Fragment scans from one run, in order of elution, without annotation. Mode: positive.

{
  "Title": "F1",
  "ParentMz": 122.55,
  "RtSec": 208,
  "Mz": [103.963,89.875,105.033,59.952,88.957,59.048,93.865,95.077,92.985,80.958],
  "RelativeIntensity": [100.0,41.6,23.1,6.9,6.8,6.6,4.3,3.4,2.7,2.5]
}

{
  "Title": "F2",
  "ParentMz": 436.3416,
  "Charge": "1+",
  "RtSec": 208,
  "Mz": [392.045,391.203,428.165,392.822,381.944,344.277,419.333,378.130,148.914,373.050,399.060,361.986,185.166,390.686,186.918,304.129,303.240],
  "RelativeIntensity": [100.0,29.7,11.4,8.5,5.7,5.5,5.1,3.9,3.8,3.3,3.3,2.7,2.4,2.4,2.3,2.1,2.1]
}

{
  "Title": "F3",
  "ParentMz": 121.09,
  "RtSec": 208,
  "Mz": [102.891,88.879,58.835,100.559],
  "RelativeIntensity": [100.0,61.1,22.2,3.7]
}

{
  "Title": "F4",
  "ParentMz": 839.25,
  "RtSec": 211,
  "Mz": [668.280,506.049,587.110,425.113,343.996,749.304,515.089,587.629,830.374,758.155,596.277,434.031,506.676,677.146,263.113,585.151,407.447,515.793,677.772,443.018,434.838,758.739,416.063,821.174,422.961,381.031,650.006,686.261],
  "RelativeIntensity": [100.0,81.4,75.5,68.8,62.6,54.7,50.8,34.5,26.3,21.9,20.9,20.5,19.0,15.4,13.5,11.7,11.0,11.0,10.0,6.2,6.1,5.2,5.1,4.8,4.0,3.3,3.3,3.1]
}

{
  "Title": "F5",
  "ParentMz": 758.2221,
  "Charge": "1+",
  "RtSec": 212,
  "Mz": [668.362,596.177,587.125,506.174,677.143,749.775,425.092,749.211,587.748,515.174,434.356,596.815,668.874,506.691,711.329,705.411,352.963,659.237,484.071,369.347,644.311,705.954,572.489,362.959,639.333,542.876],
  "RelativeIntensity": [100.0,78.3,56.9,42.6,27.0,26.2,24.9,24.5,18.7,17.1,16.1,15.7,13.0,10.3,8.6,6.4,5.9,5.1,4.3,3.7,3.4,3.3,3.1,2.7,2.7,2.2]
}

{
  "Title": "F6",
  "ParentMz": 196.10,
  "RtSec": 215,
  "Mz": [154.916,161.065,178.020,149.827,179.077,175.116,137.987,135.046,132.934,168.134,151.066,172.960,118.969,164.115,139.054,140.011,100.129,97.876,95.025,83.997,114.053,134.071,81.017,82.987,104.936,168.862,153.976],
  "RelativeIntensity": [100.0,39.2,28.6,21.3,17.2,8.4,8.1,6.9,6.6,6.2,5.9,5.6,5.5,5.1,5.0,4.7,4.2,3.9,3.9,3.8,3.6,3.3,3.0,2.7,2.7,2.2,2.1]
}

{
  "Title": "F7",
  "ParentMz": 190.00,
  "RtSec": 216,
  "Mz": [148.880,172.081,172.955,168.811,148.139,145.931,143.934,144.848,134.027,166.825,159.970,174.124,129.093,158.111,150.158,100.914,115.037,131.079,124.085,155.052,86.963,127.941,133.038,137.033,180.951],
  "RelativeIntensity": [100.0,78.2,63.2,17.7,12.9,12.6,10.3,10.0,7.8,7.8,7.6,7.3,6.4,5.1,5.0,4.8,4.3,3.8,3.7,3.4,3.0,2.8,2.7,2.6,2.4]
}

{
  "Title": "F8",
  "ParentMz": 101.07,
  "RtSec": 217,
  "Mz": [72.985,83.917,73.908,57.075,58.016,71.996,70.997,98.000],
  "RelativeIntensity": [100.0,68.6,53.0,16.1,13.1,9.3,7.6,2.2]
}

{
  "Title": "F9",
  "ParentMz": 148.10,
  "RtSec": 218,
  "Mz": [129.923,105.093,130.981,102.014,135.826,105.871,73.907,128.113,104.046,107.122],
  "RelativeIntensity": [100.0,32.8,18.2,17.4,12.6,8.6,6.0,4.4,3.2,2.7]
}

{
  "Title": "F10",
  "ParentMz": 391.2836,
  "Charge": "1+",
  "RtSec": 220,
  "Mz": [148.958,149.895,279.946,166.932,167.889,278.724,360.702,373.948,356.899,279.226],
  "RelativeIntensity": [100.0,39.0,32.3,25.9,8.9,8.3,3.6,2.7,2.7,2.7]
}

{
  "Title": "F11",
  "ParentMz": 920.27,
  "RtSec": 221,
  "Mz": [668.244,587.265,830.287,839.303,506.103,515.262,343.992,668.852,596.163,749.162,434.102,263.121,353.065,425.045,677.446,758.815,585.017,902.026,754.996,821.917,789.323,839.809,747.212,909.459,637.046,831.039,363.257,847.307],
  "RelativeIntensity": [100.0,96.1,69.2,61.2,60.6,58.5,57.8,51.7,48.4,46.9,36.6,35.0,30.5,29.5,26.1,25.0,20.4,18.3,17.1,13.1,12.9,12.8,12.7,11.1,10.8,10.4,10.3,10.1]
}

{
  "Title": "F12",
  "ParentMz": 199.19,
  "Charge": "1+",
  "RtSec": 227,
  "Mz": [157.930,181.012,97.985,82.949,111.043,108.082,68.988,114.011,110.059,83.881,96.967,121.909,92.876,163.100,81.975,100.976,182.163,71.883,129.011,80.936,139.093,149.158,100.082,94.021,96.022,94.938,85.962,153.098],
  "RelativeIntensity": [100.0,30.5,10.5,9.7,7.9,6.6,6.5,6.1,6.0,5.4,5.3,4.8,4.7,4.1,3.8,3.7,3.6,3.3,3.2,3.1,3.1,3.0,3.0,2.9,2.9,2.7,2.7,2.2]
}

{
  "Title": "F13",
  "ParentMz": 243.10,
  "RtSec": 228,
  "Mz": [198.127,127.007,225.057,117.012,207.121,98.886,197.046,199.006,212.875],
  "RelativeIntensity": [100.0,63.0,31.7,10.3,7.5,5.2,2.6,2.6,2.3]
}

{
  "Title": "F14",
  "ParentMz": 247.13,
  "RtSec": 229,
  "Mz": [228.962,201.004,210.908,212.050,182.936,230.032,132.121,187.009,241.735],
  "RelativeIntensity": [100.0,48.7,22.2,16.5,10.7,6.7,6.2,2.5,2.2]
}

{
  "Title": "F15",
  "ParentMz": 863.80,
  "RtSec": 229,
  "Mz": [782.483,586.170,535.465,553.513,290.800,678.000],
  "RelativeIntensity": [100.0,65.6,57.6,40.7,17.4,5.8]
}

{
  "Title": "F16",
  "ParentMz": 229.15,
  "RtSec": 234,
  "Mz": [210.969,69.878,115.929,146.913,129.026,183.224,193.202,188.007,140.904,86.100,169.042,187.044,95.039,83.073],
  "RelativeIntensity": [100.0,83.9,56.0,43.8,29.0,22.5,9.9,5.9,4.4,4.3,3.6,2.9,2.7,2.4]
}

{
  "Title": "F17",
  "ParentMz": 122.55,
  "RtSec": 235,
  "Mz": [103.927,112.874,94.045,58.996,82.019,79.025,90.061,105.073,95.963,119.866,87.917],
  "RelativeIntensity": [100.0,37.4,32.1,24.2,23.6,17.0,15.8,11.0,9.0,4.9,2.5]
}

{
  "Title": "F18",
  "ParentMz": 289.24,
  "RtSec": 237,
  "Mz": [270.916,242.940,247.783,271.702,145.119,266.844,268.097,173.166,201.215,227.201,253.063,280.149,203.080,155.086,261.197,157.013,88.864,216.860,178.094,259.126,205.026,230.084,181.166,196.054,141.046,111.027,107.045,224.877],
  "RelativeIntensity": [100.0,47.3,46.8,34.6,32.3,30.4,22.2,21.0,20.1,19.0,17.2,15.5,14.9,14.5,14.3,13.3,11.6,10.1,9.2,8.0,7.8,7.5,6.6,6.5,6.1,5.6,4.8,4.7]
}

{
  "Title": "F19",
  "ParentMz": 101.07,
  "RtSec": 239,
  "Mz": [82.899,73.961,72.951,56.984,55.017,86.025,71.879],
  "RelativeIntensity": [100.0,15.3,12.0,4.3,3.9,3.1,3.1]
}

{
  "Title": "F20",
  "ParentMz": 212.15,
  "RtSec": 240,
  "Mz": [195.035,170.816,194.059,182.089,152.163,129.057,170.115],
  "RelativeIntensity": [100.0,12.5,7.0,3.0,2.7,2.2,2.0]
}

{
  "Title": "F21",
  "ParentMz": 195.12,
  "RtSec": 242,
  "Mz": [132.993,88.890,176.961,153.844,151.024,106.882,137.916],
  "RelativeIntensity": [100.0,94.1,45.7,20.3,19.0,11.0,2.4]
}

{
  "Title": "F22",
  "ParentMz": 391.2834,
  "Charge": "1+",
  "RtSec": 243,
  "Mz": [148.935,149.996,280.048,166.922,279.008,374.166,334.859,167.980,134.032,262.051,307.220,374.915],
  "RelativeIntensity": [100.0,47.1,26.3,25.1,16.7,5.8,3.4,3.2,2.7,2.6,2.5,2.1]
}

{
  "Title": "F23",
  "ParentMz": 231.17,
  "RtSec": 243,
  "Mz": [85.943,185.067,213.113,71.888,132.041,118.041],
  "RelativeIntensity": [100.0,41.3,29.4,25.2,13.6,4.0]
}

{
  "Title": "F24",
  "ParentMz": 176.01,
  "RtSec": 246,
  "Mz": [157.945,158.944,135.000,130.983,157.062,90.044,88.036,99.107,120.063,154.987,167.088,89.036,116.916,132.172,147.889,100.006],
  "RelativeIntensity": [100.0,22.3,18.2,14.6,10.9,5.2,5.1,4.3,4.1,4.0,3.5,2.9,2.8,2.7,2.5,2.5]
}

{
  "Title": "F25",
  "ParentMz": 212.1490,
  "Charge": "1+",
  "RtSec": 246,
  "Mz": [196.044,195.062,171.893,177.087,157.185,198.251,87.956,94.952,163.139,153.125,170.151,154.960,170.926,108.975,175.002,137.070,152.068,127.063,161.171,82.966,93.966],
  "RelativeIntensity": [100.0,59.4,13.6,11.1,8.3,7.4,6.1,5.3,5.3,4.7,4.3,4.0,3.4,3.3,3.2,2.9,2.8,2.8,2.3,2.3,2.2]
}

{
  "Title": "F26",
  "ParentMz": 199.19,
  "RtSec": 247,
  "Mz": [157.899,180.950,97.956,96.956,163.186,83.089,111.031,121.940,182.139,108.033,156.922,152.844,93.963,94.983,120.960,129.061,112.143,68.942,95.975,80.887,124.860,71.882,128.167,114.889,124.168,100.091,84.009,82.015],
  "RelativeIntensity": [100.0,22.6,11.2,10.2,9.2,9.2,8.2,7.4,7.2,6.5,6.3,5.8,5.7,5.7,5.0,5.0,4.7,4.1,4.1,4.0,3.9,3.8,3.6,3.4,3.3,3.1,3.0,2.8]
}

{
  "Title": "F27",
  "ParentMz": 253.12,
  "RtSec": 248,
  "Mz": [165.951,235.041,207.015,197.086,216.970,211.968,203.155],
  "RelativeIntensity": [100.0,66.1,47.2,3.7,3.0,2.1,2.0]
}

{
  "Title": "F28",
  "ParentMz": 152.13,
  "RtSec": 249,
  "Mz": [134.947,133.996,131.112,107.869,109.076,110.965,88.951,90.083,117.078,111.890],
  "RelativeIntensity": [100.0,14.4,9.4,6.7,5.3,3.8,3.3,2.7,2.5,2.0]
}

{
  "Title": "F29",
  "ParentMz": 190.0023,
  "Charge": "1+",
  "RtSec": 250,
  "Mz": [173.029,148.924,171.977,144.970,190.006,169.117,162.072,147.181,154.124,166.914,161.095,142.985,155.071,158.992,70.954,83.033,144.001,133.041,134.048,129.033,85.047,145.946,115.057],
  "RelativeIntensity": [100.0,95.9,41.0,18.9,18.8,17.7,13.3,10.0,10.0,9.4,8.1,6.8,4.7,4.7,4.1,4.0,3.7,3.7,3.4,3.3,3.3,2.4,2.3]
}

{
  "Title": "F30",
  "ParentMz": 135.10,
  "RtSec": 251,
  "Mz": [106.922,88.986,116.892,73.005,117.891,99.006,107.983,101.045,125.982,93.059,102.984],
  "RelativeIntensity": [100.0,76.9,76.0,21.7,20.6,17.5,11.0,6.5,3.3,2.8,2.5]
}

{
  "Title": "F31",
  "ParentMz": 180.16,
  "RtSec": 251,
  "Mz": [162.183,162.999,138.861,90.014,152.049,88.024,134.072,138.004,136.986,97.909,117.050,118.030,143.880],
  "RelativeIntensity": [100.0,41.2,34.7,28.5,20.1,19.2,19.2,18.5,8.4,7.5,4.9,4.3,3.6]
}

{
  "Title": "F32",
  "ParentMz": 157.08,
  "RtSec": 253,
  "Mz": [138.940,112.970,111.085,96.918,140.004,128.972,82.880,121.080,129.977,99.950,97.959,124.897,99.001,133.834,93.122,135.927,113.919,84.928,144.967,94.922,112.080,109.871],
  "RelativeIntensity": [100.0,22.4,19.0,18.3,18.2,8.1,6.9,6.4,5.8,5.7,4.9,4.4,4.0,3.8,3.7,3.6,3.6,3.1,3.0,2.9,2.4,2.2]
}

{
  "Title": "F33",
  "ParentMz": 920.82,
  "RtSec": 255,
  "Mz": [749.335,668.453,839.716,911.277,677.587,758.703,830.075,506.589,596.148,515.406,587.189,587.784,839.173,687.392,909.128,584.939,750.171,344.725,425.667,831.247,425.146,344.178,867.210,434.317,497.076,849.289,614.624,874.826],
  "RelativeIntensity": [100.0,93.6,50.2,43.7,36.2,28.4,26.3,25.7,25.5,24.4,23.7,20.9,20.0,18.4,15.0,14.5,13.3,13.2,11.7,9.9,9.4,9.1,8.5,7.9,7.7,7.2,6.2,5.2]
}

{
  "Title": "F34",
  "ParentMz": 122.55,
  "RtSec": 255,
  "Mz": [103.915,101.888,87.963,93.924,85.990,89.879,104.949],
  "RelativeIntensity": [100.0,92.1,40.6,16.6,12.0,5.6,4.5]
}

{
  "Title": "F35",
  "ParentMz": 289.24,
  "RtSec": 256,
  "Mz": [242.948,271.023,248.068,205.094,235.045,257.165,281.919,251.266,199.035,252.997,245.058,218.949,169.119,176.157,155.952,244.052,85.118,159.044,125.048,202.203,150.052,182.167,146.833],
  "RelativeIntensity": [100.0,93.7,65.0,20.2,19.2,17.8,17.3,14.4,12.3,11.7,11.3,10.9,9.2,8.5,7.0,6.3,5.3,5.3,5.1,4.7,4.3,2.7,2.1]
}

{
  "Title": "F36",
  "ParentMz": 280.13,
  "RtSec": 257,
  "Mz": [263.024,261.947,204.965,245.179,234.111,166.037,246.031,239.010,205.980,149.888,271.333],
  "RelativeIntensity": [100.0,59.9,21.9,12.5,9.1,8.8,5.9,4.0,3.6,2.4,2.2]
}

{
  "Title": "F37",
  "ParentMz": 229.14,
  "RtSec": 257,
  "Mz": [210.969,115.903,146.909,128.987,193.112,86.057,183.020,169.161,188.021,155.028,211.971,83.029,186.066,100.892,200.892,140.895,187.041,69.904,170.991],
  "RelativeIntensity": [100.0,78.2,44.3,31.5,10.4,8.3,7.5,7.3,5.6,4.7,4.7,3.8,3.5,3.4,3.2,2.9,2.8,2.5,2.4]
}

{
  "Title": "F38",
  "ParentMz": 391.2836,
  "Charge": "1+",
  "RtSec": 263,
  "Mz": [148.867,149.935,279.904,279.002,166.907,167.918,261.106,350.686,261.848,374.019,368.383,382.674,359.290],
  "RelativeIntensity": [100.0,46.7,40.1,24.3,16.5,14.5,13.0,7.3,6.8,5.3,4.5,2.6,2.6]
}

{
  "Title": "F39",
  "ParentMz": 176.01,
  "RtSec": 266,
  "Mz": [157.866,148.042,159.031,143.884,134.027,132.851,154.994,164.019,115.062,167.085,88.994,70.907,132.060,69.909,69.034,130.957,149.027],
  "RelativeIntensity": [100.0,25.1,15.9,14.0,13.7,13.7,13.6,11.5,10.9,10.4,8.5,5.2,3.5,3.4,3.3,3.2,3.2]
}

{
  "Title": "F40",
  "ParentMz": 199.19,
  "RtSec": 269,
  "Mz": [157.888,181.006,110.947,163.049,189.783,107.909,153.063,82.932,97.002,97.974,94.900,92.983,99.985,156.062,122.091,85.951,138.977,107.007,69.014,157.044,120.944,69.899,182.133,96.003,84.971,141.108,136.034],
  "RelativeIntensity": [100.0,26.0,9.5,9.0,8.3,7.8,7.3,6.7,6.5,6.3,5.4,5.1,4.6,4.4,4.3,4.1,4.1,3.9,3.7,3.5,3.5,3.0,3.0,2.8,2.7,2.5,2.4]
}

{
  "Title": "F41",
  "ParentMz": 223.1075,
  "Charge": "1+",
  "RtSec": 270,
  "Mz": [177.008,165.959,204.931],
  "RelativeIntensity": [100.0,38.7,20.8]
}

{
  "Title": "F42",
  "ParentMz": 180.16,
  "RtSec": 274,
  "Mz": [162.997,162.141,138.891,87.922,135.056,152.099,83.005,110.057,137.150,168.203,98.029,96.945,144.952,142.972,122.058],
  "RelativeIntensity": [100.0,63.7,63.3,16.1,11.7,11.2,10.0,9.3,7.0,6.7,5.3,5.0,4.8,4.0,3.7]
}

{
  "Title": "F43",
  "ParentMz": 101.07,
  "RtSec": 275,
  "Mz": [82.898,73.984,73.051,57.966],
  "RelativeIntensity": [100.0,59.9,18.0,8.5]
}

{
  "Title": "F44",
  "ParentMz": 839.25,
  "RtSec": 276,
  "Mz": [749.232,596.370,758.366,587.326,353.222,830.259,668.144,425.127,497.147,677.297,749.826,668.885,423.130,821.170,515.040,506.203,587.855,434.731,434.121,525.116,551.207,437.241,278.871,425.801,597.000],
  "RelativeIntensity": [100.0,98.3,90.1,71.3,50.0,42.4,42.2,28.2,25.5,22.1,20.5,18.2,17.6,17.4,12.5,11.3,8.9,7.5,5.7,5.5,5.4,4.0,3.2,3.1,3.0]
}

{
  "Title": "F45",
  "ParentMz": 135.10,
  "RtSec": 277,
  "Mz": [116.887,88.872,101.018,58.970,93.089,118.983,98.867,88.001,102.951],
  "RelativeIntensity": [100.0,63.9,10.5,10.5,6.5,5.7,3.3,2.1,2.0]
}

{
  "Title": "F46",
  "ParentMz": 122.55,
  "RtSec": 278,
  "Mz": [94.985,94.049,101.947,87.883,75.884,104.930,91.048,59.943,113.048,107.031,108.917,75.083],
  "RelativeIntensity": [100.0,73.0,70.1,54.4,47.2,40.2,35.2,15.4,11.8,9.6,5.6,2.9]
}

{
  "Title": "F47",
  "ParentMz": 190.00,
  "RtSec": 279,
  "Mz": [173.011,148.902,172.070,168.927,148.020,160.056,154.950,119.152,131.103,157.848,145.172,106.985,171.029,143.869,115.914,111.037,147.075,133.035],
  "RelativeIntensity": [100.0,99.3,38.7,30.2,22.2,11.4,10.7,9.8,9.0,8.9,6.8,4.6,3.4,3.1,3.1,2.7,2.3,2.1]
}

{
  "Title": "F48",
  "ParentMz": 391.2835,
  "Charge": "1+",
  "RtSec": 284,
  "Mz": [148.892,149.876,279.819,166.867,278.836,167.956,345.870,373.359,374.960],
  "RelativeIntensity": [100.0,30.9,28.1,23.8,14.5,7.7,3.0,2.4,2.1]
}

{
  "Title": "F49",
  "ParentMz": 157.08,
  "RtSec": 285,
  "Mz": [138.983,112.981,128.995,140.060,96.928,110.986,113.876,74.913,111.984,82.993,124.876,115.125,89.043,99.956,121.088],
  "RelativeIntensity": [100.0,26.9,22.5,18.8,17.3,14.3,12.2,12.1,11.6,6.1,6.0,4.8,4.4,4.2,2.8]
}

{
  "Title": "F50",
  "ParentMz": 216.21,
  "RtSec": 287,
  "Mz": [198.957,170.993,198.113,169.849,181.065,142.935,159.864,83.009,157.105,86.075,187.976,111.062,71.978,104.907,187.239,155.116,166.046,163.119,186.136,179.022,157.953,123.872,68.043,173.952,114.040,179.951],
  "RelativeIntensity": [100.0,95.2,89.5,52.6,33.1,24.0,21.9,16.8,15.2,14.0,8.6,7.9,7.3,5.4,5.1,5.1,4.7,3.4,3.2,3.1,2.9,2.7,2.7,2.2,2.1,2.0]
}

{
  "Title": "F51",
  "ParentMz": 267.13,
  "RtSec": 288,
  "Mz": [249.116,165.972,221.044,225.806,231.073,120.082,149.137],
  "RelativeIntensity": [100.0,87.9,30.5,4.1,4.1,4.1,2.2]
}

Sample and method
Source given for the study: sea water
MS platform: TSQ Vantage (Thermo Scientific)
Method: reverse phase LC, TSQ Vantage SRM, ESI
Material: surface seawater
Setting: coastal bay, surface water
Dataset: MetaboLights MTBLS293 - GNPS Metabolites from surface seawater collected in Narragansett Bay
Tags: sea water
